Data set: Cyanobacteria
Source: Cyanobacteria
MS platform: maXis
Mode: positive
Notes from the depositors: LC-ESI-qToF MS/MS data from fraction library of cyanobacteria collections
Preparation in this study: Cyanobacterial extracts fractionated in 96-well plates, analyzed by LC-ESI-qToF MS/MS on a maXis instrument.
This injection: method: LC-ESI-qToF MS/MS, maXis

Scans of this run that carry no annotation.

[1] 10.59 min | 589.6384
INTENSE	111.042,142.066,156.071,156.092,158.961,171.062,172.080,173.081,184.892,188.064,199.089,226.947,243.122,320.848,320.876,377.194,388.840,391.210,398.254,419.238,426.184,434.816,453.288,465.216,465.303,474.928,477.859,481.738,525.286,554.876,574.533,575.879,587.274,587.442,587.581,587.914

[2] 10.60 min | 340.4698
INTENSE	171.025,205.048,224.888,239.088,272.998,275.182,277.186,294.180,338.080,338.109

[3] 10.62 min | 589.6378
INTENSE	173.077,252.879,525.312,553.885
MODERATE	111.043,127.035,132.990,136.113,155.072,165.166,166.065,186.083,199.095,232.977,246.143,312.249,332.175,336.034,339.170,350.152,363.188,366.340,377.193,396.179,463.299,464.310,500.969,553.449,554.859,557.947,568.875,570.466,573.375,584.663,587.414,589.630

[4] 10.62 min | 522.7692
INTENSE	104.991,135.006,165.161,262.901,270.314,289.143,367.277,367.369,439.150,478.180,485.776,519.313,520.323,520.406,520.583
MODERATE	150.126,184.887,217.200,226.954,227.191,239.148,252.880,271.325,329.699,346.901,383.260,388.858,405.279,453.943,483.048,519.367,521.194

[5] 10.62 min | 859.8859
INTENSE	441.297
MODERATE	226.950,430.906,442.297
FAINT	110.070,233.077,254.952,270.990,299.062,313.265,315.152,324.363,337.209,354.263,362.933,372.217,373.147,381.191,396.187,433.227,439.273,443.298,445.295,460.316,509.390,520.583,522.589,524.597,537.289,588.074,588.544,749.450,792.487,793.531,794.545,819.521

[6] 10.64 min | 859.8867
INTENSE	441.298,442.299
MODERATE	443.303
FAINT	149.123,158.964,183.057,212.142,226.954,230.934,248.101,294.931,311.303,315.155,316.155,321.734,357.193,389.073,427.283,430.915,438.168,442.394,445.321,449.160,455.266,459.298,469.948,482.323,537.242,583.883,588.999,637.789,687.747,698.638,778.061,815.497,857.746

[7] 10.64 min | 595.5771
INTENSE	132.986,158.960,173.083,176.122,193.054,201.871,202.899,211.094,294.940,331.173,352.997,353.049,369.155,388.860,420.222,429.259,459.338,463.106,468.134,473.091,493.241,500.910,525.299,526.287,557.824,562.830,566.030,572.958,591.438,592.386,592.448,593.232,593.414,593.493,593.605,593.750

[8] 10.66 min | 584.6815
INTENSE	111.039,135.061,147.080,158.958,171.058,186.096,205.101,242.926,243.951,262.137,281.163,294.947,311.942,315.180,317.898,337.241,374.191,377.196,385.194,431.922,441.315,441.397,442.757,489.329,507.845,513.592,551.323,567.470,568.366,581.356,581.452,581.485,581.586,581.817,582.187,582.381

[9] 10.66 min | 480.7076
INTENSE	441.297,442.303
FAINT	158.965,169.102,184.887,197.967,209.038,226.950,228.269,254.289,283.173,333.195,338.954,339.171,364.161,372.163,385.062,390.178,401.958,433.269,436.903,441.884,443.253,443.294,445.287,445.782,450.508,464.432,478.289,478.337

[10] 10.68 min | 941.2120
INTENSE	522.598,523.599
MODERATE	226.948,524.603,566.870
FAINT	189.053,210.049,227.960,253.059,256.973,265.965,302.171,305.956,306.886,333.108,365.176,370.239,383.331,439.165,442.302,444.812,446.249,447.923,475.337,497.333,508.582,520.578,525.600,579.819,589.542,607.263,637.469,642.533,714.772,787.834,854.716

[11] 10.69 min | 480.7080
INTENSE	441.297,442.301
FAINT	120.983,156.080,166.083,200.092,201.067,204.024,209.062,228.270,230.155,235.123,243.948,246.113,265.963,270.855,278.306,282.902,289.696,301.155,315.165,378.389,395.127,407.206,416.716,443.301,449.749,455.952,474.222,478.183

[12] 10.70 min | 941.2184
INTENSE	522.599
MODERATE	226.955,523.602,524.605
FAINT	158.969,175.952,197.984,242.924,261.031,265.967,310.210,312.918,315.185,362.935,363.210,376.147,379.904,399.844,430.910,439.900,442.306,452.170,468.095,494.822,520.578,538.310,564.855,591.400,615.297,719.243,769.702,801.037,830.479,831.598,834.497,906.343

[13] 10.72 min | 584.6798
INTENSE	121.064,127.157,156.072,158.984,186.884,188.071,194.864,226.951,252.879,255.296,281.923,299.170,315.173,336.931,337.166,362.925,379.924,381.250,381.301,384.961,391.204,430.918,441.327,463.307,509.398,515.761,515.901,528.385,536.586,537.562,567.455,580.654,581.325,581.365,581.404,582.450

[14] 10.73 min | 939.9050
INTENSE	522.598
MODERATE	226.954,523.600,524.606
FAINT	158.968,174.945,226.988,228.964,233.147,267.132,294.938,301.176,394.885,430.927,431.916,455.272,472.243,498.908,504.329,508.574,509.582,519.572,523.361,525.302,583.381,588.586,601.906,640.548,661.420,702.868,765.517,770.847,810.944,853.065,924.225,938.068

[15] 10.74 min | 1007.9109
INTENSE	939.592,940.598,941.593
MODERATE	226.950,588.529,589.546,942.611
FAINT	129.993,242.927,266.154,293.167,296.012,301.145,362.937,385.133,432.180,436.875,441.296,441.989,442.319,455.306,494.843,511.963,520.407,523.238,589.597,592.812,613.368,634.860,702.862,832.600,871.434,936.722,941.331,1003.637,1005.646

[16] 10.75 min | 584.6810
INTENSE	89.061,127.036,140.109,158.961,177.123,186.088,189.105,199.093,200.951,205.079,215.085,225.931,226.953,243.116,255.286,270.970,282.323,306.217,310.890,362.931,407.193,442.311,442.344,455.301,497.374,526.319,536.571,542.421,550.482,552.837,581.342,581.360,581.375,581.453,582.394,582.914

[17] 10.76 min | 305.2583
INTENSE	129.988,156.986,214.182,242.165,247.244,301.128,303.097,303.138

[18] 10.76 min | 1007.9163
INTENSE	939.596,940.601
MODERATE	226.951,430.915,441.305,588.537,589.550,941.603
FAINT	158.971,268.963,311.929,327.979,336.943,345.240,362.103,362.924,372.993,382.265,462.017,506.956,542.950,590.529,594.423,681.441,687.672,704.797,740.924,787.847,838.825,871.523,921.265,923.918,935.816,940.215,962.622,1004.653

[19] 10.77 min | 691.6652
INTENSE	187.072,205.091,251.092,252.098,261.102,631.415,688.468
MODERATE	119.141,147.078,159.087,161.098,189.093,223.099,226.077,245.156,256.098,269.162,269.965,271.077,271.232,317.157,322.971,325.165,408.174,451.255,494.884,509.212,518.385,519.280,521.293,525.307,654.486,658.550,678.608,689.518,689.530

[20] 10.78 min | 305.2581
INTENSE	230.016,301.086,303.107,303.136,303.175,303.255

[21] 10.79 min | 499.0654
INTENSE	226.951
MODERATE	158.962,175.018,184.885,283.254,294.936,362.928,422.478,431.924,441.298,452.494,455.320,457.315,458.926,463.280,496.319,496.566
FAINT	90.978,162.944,178.136,182.888,205.159,217.115,227.954,228.952,287.027,320.873,384.905,430.906,453.487,456.330,457.282,495.580,496.354,497.256,497.334

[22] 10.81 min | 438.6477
INTENSE	174.114,186.890,214.254,216.093,226.952,243.122,243.935,248.133,301.175,315.148,351.158,371.174,371.281,393.317,394.245,398.169,436.314,436.451

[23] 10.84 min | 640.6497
INTENSE	142.959,158.969,226.954,243.942,362.924,371.158,507.133,569.316,577.359,619.404,622.984,637.378
MODERATE	239.103,255.225,265.955,283.266,290.011,301.965,310.317,311.301,331.219,372.171,416.029,444.867,465.247,500.908,507.287,508.951,510.240,571.398,575.372,583.288,592.560,596.364,606.454,637.891

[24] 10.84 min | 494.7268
INTENSE	226.951,242.284,294.937,455.307,455.322
MODERATE	156.169,171.006,172.864,231.083,246.122,270.278,270.312,277.135,288.116,297.098,311.947,361.891,385.172,414.265,425.120,427.251,430.973,450.390,451.780,453.363,457.117,457.767,463.776,489.766,492.416,492.571

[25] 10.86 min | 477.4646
INTENSE	125.063,174.108,205.136,243.942,254.276,256.311,270.309,270.978,273.080,283.113,293.174,321.857,337.148,339.153,393.215,419.209,441.300,441.771,459.280,460.295,474.311,474.459,475.103,475.263,475.314

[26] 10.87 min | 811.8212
INTENSE	226.948,315.105,373.113,413.220,497.311,513.310,569.329,570.336,611.379,625.393,639.416,667.443,793.545,794.545,809.543,809.582
MODERATE	293.167,391.294,414.235,430.917,440.857,441.222,485.226,499.252,521.296,523.348,537.923,555.311,566.876,571.332,583.331,592.821,626.389,669.465,697.453,706.880

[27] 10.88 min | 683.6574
INTENSE	103.053,122.095,158.964,170.097,185.890,226.950,250.257,260.129,263.160,264.146,264.175,265.966,271.075,274.971,276.951,283.257,289.141,308.156,317.932,325.114,345.167,391.304,437.288,451.223,476.942,497.308,523.371,574.342,607.434,613.359,614.346,619.504,639.155,681.389,681.420,681.519

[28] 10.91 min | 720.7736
INTENSE	142.938,158.961,164.919,179.099,200.957,216.931,226.952,243.942,305.176,310.315,318.202,353.238,362.924,409.455,430.908,437.188,447.908,463.271,478.207,513.423,515.359,515.903,526.918,583.880,629.818,633.433,634.876,640.458,651.771,653.840,654.344,701.953,717.398,717.448,718.461,718.822

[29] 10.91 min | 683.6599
INTENSE	150.085,150.137,158.962,191.116,207.070,216.143,222.072,226.955,232.910,244.133,262.141,276.934,281.195,283.261,308.142,311.157,313.280,374.266,461.312,480.869,481.908,482.371,516.337,545.964,549.140,601.282,613.331,614.357,614.399,615.509,619.539,628.445,640.473,665.497,681.367,681.445

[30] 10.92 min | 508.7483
INTENSE	112.115,149.015,158.968,184.891,185.888,214.217,215.810,228.234,232.124,234.901,236.290,242.846,270.317,284.283,383.433,389.908,398.234,423.170,441.302,442.304,469.817,506.351,506.566,507.185
MODERATE	155.070,256.301,267.799,284.333,291.891,349.353,374.883,381.806,506.226

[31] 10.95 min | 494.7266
INTENSE	455.313
MODERATE	226.953,456.311,492.564
FAINT	158.967,162.909,217.104,227.003,249.118,256.269,270.325,289.002,315.139,318.798,362.920,384.731,393.219,417.317,425.219,430.912,433.294,435.214,437.237,449.508,451.658,455.121,457.304,459.045,463.772,465.844,471.776,473.121,476.320,488.588,491.316,493.187

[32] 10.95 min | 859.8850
INTENSE	441.298
MODERATE	158.970,226.951,401.930,438.502,439.511,442.294,522.606
FAINT	200.952,215.021,223.099,277.179,313.275,336.180,359.277,383.172,413.468,427.281,430.934,436.289,442.374,477.968,497.305,497.356,574.504,583.856,588.369,640.951,644.926,719.974,782.673,791.529,792.489,795.584,817.547,857.592

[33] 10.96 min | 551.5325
INTENSE	107.962,122.093,130.162,150.119,184.888,209.033,226.962,227.114,270.318,280.301,287.156,298.337,298.361,299.362,304.118,315.160,406.375,465.254,477.385,481.278,482.266,487.396,505.438,521.347,533.235,540.315,544.973,548.374,548.413,548.560,549.344

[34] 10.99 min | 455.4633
INTENSE	148.986,165.011,171.008,175.019,181.125,181.951,184.885,226.952,239.152,244.073,252.885,252.958,315.174,316.161,320.862,322.857,330.090,348.215,352.106,355.320,378.923,385.169,399.215,413.267,414.128,414.270,423.137,424.276,427.137,434.165,439.241,452.360,452.506,453.200,453.304,453.377

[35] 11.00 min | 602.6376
INTENSE	173.078,207.070,225.078,226.081,362.922,379.184,401.942,469.929,488.303,490.312,545.380,546.398,600.425
MODERATE	158.963,160.132,189.064,236.125,265.116,265.966,319.225,320.118,321.129,330.246,366.288,378.188,381.157,395.269,401.321,433.242,437.221,438.499,489.292,491.323,512.220,599.484,600.555

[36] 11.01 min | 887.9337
INTENSE	226.948,455.316,456.317
MODERATE	155.089,243.941,312.003,430.916,438.503,447.911,457.318,469.302,479.213,494.561,593.816,618.415,883.596,885.608
FAINT	217.107,242.933,271.183,271.901,312.049,329.190,439.530,441.287,465.419,470.319,507.341,515.915,540.912,552.337,564.259,616.922,816.570,872.528,885.536

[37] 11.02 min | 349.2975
INTENSE	142.126,149.027,197.971,226.955,347.135,347.162

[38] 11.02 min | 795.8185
INTENSE	158.964,217.099,218.111,226.951,249.113,311.256,311.916,321.245,321.875,323.112,333.258,376.271,404.224,432.902,453.233,490.856,493.306,497.307,499.321,524.834,539.320,580.842,581.475,624.273,660.845,671.295,685.296,727.475,728.801,733.524,735.488,770.509,791.651,793.542
MODERATE	252.881,791.569

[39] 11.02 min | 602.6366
INTENSE	84.930,111.044,129.993,152.981,158.962,173.080,179.072,180.066,182.099,207.058,225.082,225.122,226.957,270.987,281.142,283.278,295.941,321.165,352.813,378.186,379.912,401.922,418.912,489.294,490.314,493.276,585.517,600.353,600.423
MODERATE	127.043,181.082,265.953,313.277,328.917,337.148,431.913

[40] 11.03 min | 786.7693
INTENSE	122.100,226.952,229.152,242.927,243.949,279.254,294.942,310.158,313.273,313.341,317.269,320.175,333.203,336.929,351.173,353.266,362.919,364.178,365.200,366.132,367.195,371.282,430.929,459.904,554.352,583.876,593.514,610.505,705.538,726.501,727.495,729.518,735.914,783.500,784.412,784.930
